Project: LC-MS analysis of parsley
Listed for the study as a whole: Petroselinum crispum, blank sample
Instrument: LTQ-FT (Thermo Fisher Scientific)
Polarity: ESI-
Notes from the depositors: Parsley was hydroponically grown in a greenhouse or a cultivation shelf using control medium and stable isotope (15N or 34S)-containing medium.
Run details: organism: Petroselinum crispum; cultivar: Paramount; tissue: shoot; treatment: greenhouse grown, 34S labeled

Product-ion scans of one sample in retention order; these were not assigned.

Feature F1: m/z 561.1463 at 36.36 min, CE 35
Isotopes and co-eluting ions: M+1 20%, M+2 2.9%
193.1407:1%  517.2227:100%

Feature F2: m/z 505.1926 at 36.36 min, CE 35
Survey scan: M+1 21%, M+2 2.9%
157.0119:7%  161.0194:8%  167.1144:3%  173.1396:6%  175.0446:27%  193.1453:5%  211.0624:3%  275.0323:4%  300.2977:4%  328.9448:3%  335.2414:6%  337.1375:5%  343.2292:6%  385.2010:13%  387.3429:13%  399.1941:63%  415.2619:18%  417.0996:14%  425.2772:10%  429.1792:5%  443.2345:6%  445.3140:66%  459.2474:32%  461.4609:3%  469.3415:20%  473.2439:12%  486.1395:5%  487.2972:100%

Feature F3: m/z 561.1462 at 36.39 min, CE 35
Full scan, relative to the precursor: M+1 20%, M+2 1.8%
517.2639:100%

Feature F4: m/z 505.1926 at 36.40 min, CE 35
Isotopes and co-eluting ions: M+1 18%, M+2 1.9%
159.2035:6%  160.9940:9%  173.0639:12%  175.0139:32%  191.1978:5%  193.0804:12%  235.1270:7%  252.9372:7%  275.1034:6%  300.0982:7%  337.1289:8%  354.2594:5%  385.2211:19%  387.3650:26%  399.2015:58%  415.2925:19%  417.2294:6%  425.3215:10%  429.1578:8%  443.2100:14%  445.2195:89%  458.3302:6%  459.1052:12%  459.9132:5%  469.3340:17%  473.3286:5%  475.4107:5%  487.2103:100%

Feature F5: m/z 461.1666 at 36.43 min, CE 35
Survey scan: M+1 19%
146.0291:3%  161.0678:4%  164.1482:4%  179.0414:61%  235.0611:2%  298.1569:4%  299.1758:8%  301.1490:1%  415.1142:100%  417.0114:1%  443.3412:1%

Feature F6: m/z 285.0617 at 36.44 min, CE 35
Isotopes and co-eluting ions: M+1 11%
108.9058:3%  152.9369:100%

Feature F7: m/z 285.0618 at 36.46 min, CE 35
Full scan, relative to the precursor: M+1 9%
109.1592:2%  152.9384:100%

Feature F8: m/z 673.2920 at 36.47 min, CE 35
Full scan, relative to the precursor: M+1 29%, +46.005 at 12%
293.2215:53%  455.2056:9%  485.0978:2%  497.4626:1%  553.1470:6%  575.2039:100%  629.1422:1%  655.2431:2%

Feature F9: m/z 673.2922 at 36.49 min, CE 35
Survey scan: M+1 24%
293.1703:78%  455.1610:9%  553.1580:10%  557.2885:1%  575.1868:100%  655.3847:2%

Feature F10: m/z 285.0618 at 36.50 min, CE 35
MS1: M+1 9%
108.9363:2%  152.9385:100%

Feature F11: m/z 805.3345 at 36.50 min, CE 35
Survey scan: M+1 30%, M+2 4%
284.9222:5%  293.1245:12%  300.0126:6%  304.9183:4%  369.1624:5%  417.3538:8%  425.3151:9%  481.2269:11%  509.1143:8%  509.8848:20%  511.0422:100%  511.6981:7%  540.3470:4%  556.8878:7%  579.7432:7%  614.3127:7%  615.4851:4%  629.5055:17%  650.2839:7%  673.3533:9%  719.0920:5%  741.1271:7%  742.2573:13%  745.9205:6%  761.1092:38%  785.4174:10%  786.4998:19%  787.3953:25%

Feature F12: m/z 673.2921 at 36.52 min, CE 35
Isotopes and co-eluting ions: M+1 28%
293.1032:93%  455.2474:8%  473.1451:1%  485.0600:1%  553.0351:10%  575.1669:100%  654.3263:1%  655.3362:3%

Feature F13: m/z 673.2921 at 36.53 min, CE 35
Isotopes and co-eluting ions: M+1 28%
293.1700:1%  455.2889:7%  456.2148:11%  485.1633:1%  493.1545:1%  512.5245:2%  553.9731:8%  558.1570:2%  576.1631:100%  629.2761:1%  630.0989:2%  638.4453:3%  656.2336:8%

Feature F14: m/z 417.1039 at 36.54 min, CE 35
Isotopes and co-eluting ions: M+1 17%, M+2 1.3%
121.9396:1%  123.0972:3%  133.0626:3%  135.0246:2%  151.0396:19%  151.9501:48%  153.0402:8%  162.9993:18%  164.9790:1%  175.1110:5%  177.0465:8%  179.0613:16%  187.0455:1%  193.0945:2%  205.0266:1%  207.1139:8%  219.0201:5%  223.0398:5%  225.2263:4%  241.0140:100%  267.1392:7%  285.1549:46%  341.2712:1%  373.2254:6%  379.1891:5%  380.2296:4%  381.2973:2%  399.0611:13%

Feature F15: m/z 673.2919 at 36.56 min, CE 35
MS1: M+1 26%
293.0311:1%  294.1871:1%  406.2249:2%  455.1420:1%  456.2104:2%  474.3135:5%  494.1727:1%  548.0999:1%  553.1727:1%  554.1567:6%  568.3980:1%  575.0027:1%  576.3100:100%  587.2590:2%  630.5446:1%  656.2202:3%

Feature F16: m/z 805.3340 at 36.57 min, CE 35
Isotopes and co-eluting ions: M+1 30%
285.3499:7%  293.2767:8%  348.2380:5%  359.2164:8%  376.0832:9%  407.2451:7%  425.0565:10%  449.1646:6%  467.0649:11%  470.2256:11%  510.1028:5%  511.2558:100%  519.3223:19%  532.4050:11%  594.2499:8%  611.2997:7%  625.4068:14%  629.3962:5%  643.3073:6%  657.3104:13%  673.0864:6%  702.1868:6%  760.5875:8%  769.1345:14%  774.4072:8%  786.3666:11%  787.1992:6%  787.8537:6%

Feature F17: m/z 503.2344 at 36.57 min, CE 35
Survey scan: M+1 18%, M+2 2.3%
161.0059:2%  179.0902:1%  191.0977:1%  233.2011:1%  244.9751:1%  295.1526:1%  322.7541:3%  327.3267:2%  357.3690:1%  390.9549:2%  397.0923:1%  413.3642:1%  441.2208:1%  443.4893:7%  457.2099:100%  459.0605:3%  465.3210:4%  467.2529:1%  483.2863:3%  485.2815:11%

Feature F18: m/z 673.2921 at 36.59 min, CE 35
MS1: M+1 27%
254.1195:1%  293.1492:10%  294.3340:1%  356.1530:1%  371.0545:1%  455.1862:2%  456.0247:5%  463.2083:1%  481.0821:2%  486.1978:1%  491.3154:2%  498.5090:4%  500.1102:2%  510.2983:5%  554.0975:10%  558.2229:2%  565.1691:1%  575.2271:2%  576.2285:100%  584.4129:3%  587.3665:7%  614.3873:2%  628.4431:3%  630.3262:3%  638.0423:3%  639.4815:2%  656.4595:3%

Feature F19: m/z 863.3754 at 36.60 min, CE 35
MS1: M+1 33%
403.3099:40%  417.0229:10%  425.1768:12%  429.4214:12%  439.2893:40%  442.3632:18%  479.1658:18%  483.4221:21%  505.3436:16%  526.2237:30%  539.2042:39%  555.2787:20%  577.1895:17%  614.1140:17%  672.4460:13%  687.2256:13%  701.1910:27%  726.3333:100%  731.6784:23%  740.4604:16%  743.3644:11%  765.6393:27%  773.3778:16%  819.4118:38%  822.6970:11%  827.5948:9%  845.2741:22%  846.6314:24%

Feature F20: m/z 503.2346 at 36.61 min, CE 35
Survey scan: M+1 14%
160.9949:1%  175.1355:1%  179.1335:2%  233.1525:1%  262.9679:1%  311.3332:2%  323.0815:7%  385.2025:3%  403.1810:1%  413.2635:3%  417.0603:1%  443.3896:3%  457.2811:100%  459.2809:7%  465.0092:3%  473.0583:2%  484.4774:1%  485.1456:13%

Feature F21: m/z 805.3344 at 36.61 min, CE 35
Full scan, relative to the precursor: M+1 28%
285.0469:9%  286.1032:13%  295.3013:8%  355.2394:15%  425.1459:11%  455.0464:9%  463.3185:13%  481.3307:12%  493.2785:9%  511.2340:48%  539.4061:9%  540.3952:12%  571.2859:30%  629.3696:13%  649.3989:20%  671.5828:9%  687.5417:9%  701.5172:20%  707.4879:11%  715.0139:43%  737.2996:10%  761.0970:100%  762.1407:9%  769.0004:11%  777.0223:10%  782.7643:14%  785.2664:20%  787.3900:24%

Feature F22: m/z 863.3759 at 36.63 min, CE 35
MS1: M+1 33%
338.1884:22%  425.1102:17%  475.3487:23%  477.4335:26%  481.1241:26%  483.2324:32%  505.2449:13%  517.1727:35%  519.3644:10%  522.5117:13%  525.1945:15%  530.9771:11%  566.1794:17%  567.4225:23%  569.0920:9%  625.3611:14%  686.4929:9%  687.6583:16%  701.4054:42%  715.3677:22%  726.1041:21%  731.4630:71%  773.2074:8%  819.3763:58%  827.4477:15%  842.8788:17%  845.2549:100%

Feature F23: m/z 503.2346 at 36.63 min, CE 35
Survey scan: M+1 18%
160.8931:2%  174.1524:1%  178.9252:2%  250.9838:2%  263.2262:2%  293.1971:3%  323.2392:6%  327.2386:4%  341.3470:1%  357.3892:1%  385.3561:1%  399.3111:2%  403.0587:3%  413.0180:3%  431.2992:1%  441.3630:2%  443.1439:12%  457.1544:100%  458.8142:4%  459.5088:4%  461.1700:2%  465.1588:9%  467.2116:4%  480.7028:1%  485.2763:8%

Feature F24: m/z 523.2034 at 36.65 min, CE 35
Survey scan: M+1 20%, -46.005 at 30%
343.2504:4%  361.2565:6%  477.2213:100%  504.5440:3%  505.3796:4%

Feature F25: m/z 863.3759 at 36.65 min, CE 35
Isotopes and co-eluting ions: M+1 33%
275.1426:11%  294.1941:7%  363.9857:6%  440.3384:15%  475.8182:11%  484.4946:7%  508.0343:6%  564.5831:8%  568.2424:17%  569.8785:8%  602.2213:9%  605.9921:3%  664.5468:9%  673.2313:17%  688.4540:11%  690.3791:5%  727.6318:10%  764.1192:7%  771.9119:11%  774.2189:13%  777.2035:6%  778.4745:100%  792.2343:4%  804.0270:8%  820.1385:57%  834.2901:20%  846.4291:9%

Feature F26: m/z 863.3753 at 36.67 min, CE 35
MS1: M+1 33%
299.1902:11%  328.6575:11%  344.0135:20%  346.1496:26%  473.4556:12%  483.5607:14%  507.2949:19%  521.1763:19%  524.3436:48%  524.9980:8%  538.1171:17%  539.4686:8%  567.0508:11%  576.9001:25%  613.3187:9%  615.1840:11%  653.0622:10%  676.2367:41%  687.1382:45%  687.7982:11%  701.2097:23%  726.1467:32%  747.0183:11%  765.5134:8%  803.4537:12%  819.4080:100%  845.3394:43%  846.3056:31%

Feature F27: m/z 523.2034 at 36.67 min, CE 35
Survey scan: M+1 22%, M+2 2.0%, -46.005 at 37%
343.2864:4%  346.2281:2%  361.3649:5%  477.2471:100%  504.3690:2%  505.3270:5%

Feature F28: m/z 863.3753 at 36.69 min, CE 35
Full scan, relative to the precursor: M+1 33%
266.0276:12%  399.0009:6%  417.0973:6%  462.1856:11%  477.4386:8%  481.4437:8%  505.4313:6%  520.0323:8%  538.4850:11%  570.2149:12%  594.2863:9%  601.3192:6%  648.2266:10%  675.5511:13%  684.4807:6%  712.4404:16%  713.3027:13%  732.4423:6%  771.8618:9%  778.1781:100%  801.2226:13%  802.2957:7%  804.2993:12%  818.1710:9%  820.2225:6%  832.7765:17%  844.1882:17%  846.3318:33%

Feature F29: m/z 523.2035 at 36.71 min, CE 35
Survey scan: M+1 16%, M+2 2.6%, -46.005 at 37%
325.3170:1%  343.3872:3%  361.2397:5%  435.2892:1%  463.4399:1%  477.2124:100%  487.1943:1%  504.3798:2%  505.3178:5%

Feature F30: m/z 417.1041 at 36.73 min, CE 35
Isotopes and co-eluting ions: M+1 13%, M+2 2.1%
123.0265:2%  133.0761:3%  134.9986:3%  150.9318:27%  152.0615:48%  153.0618:11%  163.0464:22%  175.0730:2%  177.0431:11%  178.9422:19%  192.9373:3%  205.1782:4%  207.0349:6%  219.0938:6%  223.1682:6%  236.0508:5%  237.0847:2%  241.2069:100%  254.2442:6%  254.9765:5%  267.1537:11%  285.1884:75%  327.2350:3%  359.1025:5%  373.1559:7%  379.3646:5%  380.3284:5%  399.1648:12%

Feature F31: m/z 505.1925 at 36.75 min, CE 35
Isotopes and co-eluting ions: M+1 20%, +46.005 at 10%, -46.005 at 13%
156.9848:2%  172.9856:2%  175.0721:4%  191.0690:2%  193.0412:6%  214.9987:1%  235.1816:2%  300.3056:1%  300.9983:6%  337.0288:3%  343.1949:5%  385.1014:1%  387.2619:4%  399.2245:1%  425.2082:1%  443.2520:1%  445.2181:12%  459.2480:100%  469.3207:8%  487.3059:19%

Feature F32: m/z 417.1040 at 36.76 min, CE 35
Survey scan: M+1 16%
123.0866:2%  150.9814:23%  151.9600:54%  152.9884:14%  163.1183:23%  175.0874:5%  177.1015:10%  179.0908:22%  205.0603:4%  207.2635:5%  218.9834:6%  223.0415:5%  225.1215:3%  235.1473:2%  236.1697:6%  237.1086:2%  241.0642:100%  253.2399:2%  254.3052:8%  255.1600:5%  267.0186:17%  285.0867:75%  313.1010:3%  359.2602:3%  372.8864:3%  379.1460:5%  380.3211:4%  399.1298:19%

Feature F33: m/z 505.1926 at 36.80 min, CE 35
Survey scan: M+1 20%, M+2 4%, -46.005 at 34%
156.9770:5%  160.8163:3%  173.1625:3%  175.0031:6%  189.1553:1%  193.0866:13%  215.0203:2%  235.1241:5%  300.0382:2%  301.1559:4%  307.2518:1%  325.2705:2%  329.3535:2%  335.1871:2%  337.0535:6%  343.2213:5%  344.2340:1%  369.4576:2%  385.1317:2%  387.1557:5%  390.3489:4%  417.0908:2%  443.3197:4%  445.1268:17%  457.0631:2%  459.2379:100%  469.3061:6%  487.3893:29%

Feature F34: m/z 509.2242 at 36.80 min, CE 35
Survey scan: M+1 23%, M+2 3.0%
156.9699:4%  160.9928:4%  174.9499:7%  215.1010:1%  329.0881:1%  333.3224:17%  343.3676:1%  347.2679:3%  361.2479:14%  373.2839:3%  375.2911:1%  376.0726:1%  377.1511:1%  391.3005:6%  403.2047:1%  411.2316:7%  419.1335:3%  425.2692:1%  429.3373:5%  431.4101:1%  447.2300:3%  448.3844:4%  449.3132:29%  463.3127:100%  465.3286:2%  473.1848:3%  490.3954:5%  491.2971:33%

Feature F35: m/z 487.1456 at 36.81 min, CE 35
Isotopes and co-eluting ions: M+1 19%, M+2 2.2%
161.0590:7%  162.9859:55%  179.2009:4%  203.1552:1%  220.8840:5%  235.0724:1%  245.0913:5%  263.0826:4%  265.1510:2%  269.1107:1%  307.0760:1%  323.1295:100%  325.0282:12%  367.2170:5%  383.2325:3%  397.0184:19%  427.1812:52%  441.1465:3%  443.1185:54%  445.2854:29%  457.1646:1%  468.4018:3%  469.2676:3%

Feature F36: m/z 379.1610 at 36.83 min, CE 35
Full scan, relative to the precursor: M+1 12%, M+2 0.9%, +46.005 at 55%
113.0093:18%  118.9926:10%  125.0679:4%  131.0476:21%  141.1633:5%  143.0228:15%  148.9640:100%  155.1671:3%  160.9409:11%  179.0779:11%  181.1736:5%  191.1250:36%  199.1400:47%  215.1856:21%  217.1231:43%  220.8599:12%  233.1346:5%  247.0298:54%  250.8672:15%  276.9733:2%  293.0567:13%  311.0007:5%  319.1417:7%  331.2998:8%  333.3677:5%  335.2232:1%  361.2693:11%  364.3766:2%

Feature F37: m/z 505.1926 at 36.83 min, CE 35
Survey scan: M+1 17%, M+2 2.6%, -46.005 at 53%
235.1669:2%  337.1398:1%  387.2227:2%  445.2904:4%  459.2334:100%  460.8687:1%  469.2581:2%  487.2091:7%

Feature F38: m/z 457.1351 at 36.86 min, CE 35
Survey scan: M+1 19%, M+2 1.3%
160.9879:4%  163.0314:100%  187.1049:2%  191.1208:1%  204.9842:12%  235.1157:1%  281.1174:2%  293.1550:2%  307.2014:2%  325.1689:19%  337.1238:2%  413.2932:1%  439.4058:4%

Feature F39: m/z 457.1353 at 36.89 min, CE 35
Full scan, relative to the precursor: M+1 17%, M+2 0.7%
161.0997:5%  162.9973:100%  191.0273:1%  205.1182:12%  217.0687:1%  235.1616:2%  281.2449:4%  293.2540:1%  307.0676:2%  325.1375:20%  337.1979:2%  413.2369:3%  439.3764:2%

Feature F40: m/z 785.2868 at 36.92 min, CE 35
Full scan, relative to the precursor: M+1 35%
325.1571:100%  327.3151:1%  459.1962:44%

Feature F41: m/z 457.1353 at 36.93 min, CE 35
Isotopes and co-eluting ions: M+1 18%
161.0984:5%  162.9749:100%  187.0476:2%  205.0250:12%  235.0515:2%  281.1027:2%  293.1277:2%  307.2019:1%  325.1177:14%  337.2529:1%  413.1960:2%  439.2578:1%

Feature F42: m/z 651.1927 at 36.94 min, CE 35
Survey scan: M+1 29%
325.0753:100%

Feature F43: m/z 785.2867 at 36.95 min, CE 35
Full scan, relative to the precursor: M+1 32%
325.1996:100%  327.1786:1%  459.1857:44%

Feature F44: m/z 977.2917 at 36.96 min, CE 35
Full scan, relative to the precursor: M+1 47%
382.2690:36%  651.3384:100%  941.2454:62%

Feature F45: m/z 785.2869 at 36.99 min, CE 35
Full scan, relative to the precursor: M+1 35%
325.1475:100%  327.1858:1%  458.7228:4%  459.3300:43%

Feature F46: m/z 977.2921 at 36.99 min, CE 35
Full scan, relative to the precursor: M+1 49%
652.3179:15%  725.7404:11%  874.6670:26%  886.6309:10%  888.4171:26%  934.2736:100%

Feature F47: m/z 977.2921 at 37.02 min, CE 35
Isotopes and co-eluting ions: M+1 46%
313.9240:13%  377.3256:29%  815.3793:22%  855.4803:41%  934.6889:100%  945.5015:22%  948.3569:10%  960.5633:47%

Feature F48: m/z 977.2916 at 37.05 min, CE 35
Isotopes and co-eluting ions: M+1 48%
523.7822:28%  814.4016:22%  857.4521:100%  934.8565:90%

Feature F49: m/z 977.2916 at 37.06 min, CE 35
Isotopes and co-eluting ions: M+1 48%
367.2935:11%  457.2165:20%  480.9252:100%  483.3484:23%  614.5316:27%  615.4152:10%  628.4352:47%  652.9106:27%  692.0607:14%  734.1461:40%  802.3206:39%  804.3303:12%  829.3284:11%  871.1281:20%  935.4174:40%  949.3159:27%  961.4143:21%

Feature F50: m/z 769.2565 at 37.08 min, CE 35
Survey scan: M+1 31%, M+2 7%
405.1316:14%  431.4711:32%  444.4602:18%  484.5505:33%  543.3173:25%  566.4185:26%  592.5109:34%  593.1757:22%  593.8433:28%  605.1990:38%  607.3257:19%  625.5190:25%  631.2294:51%  641.3969:71%  649.5067:58%  679.4914:14%  709.1930:58%  751.3430:100%

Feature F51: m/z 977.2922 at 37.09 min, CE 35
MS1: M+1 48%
483.5333:43%  587.4308:34%  653.3185:99%  683.7081:31%  799.1577:22%  803.4999:92%  883.0762:55%  905.0648:84%  917.3805:63%  934.1890:28%  935.4206:100%
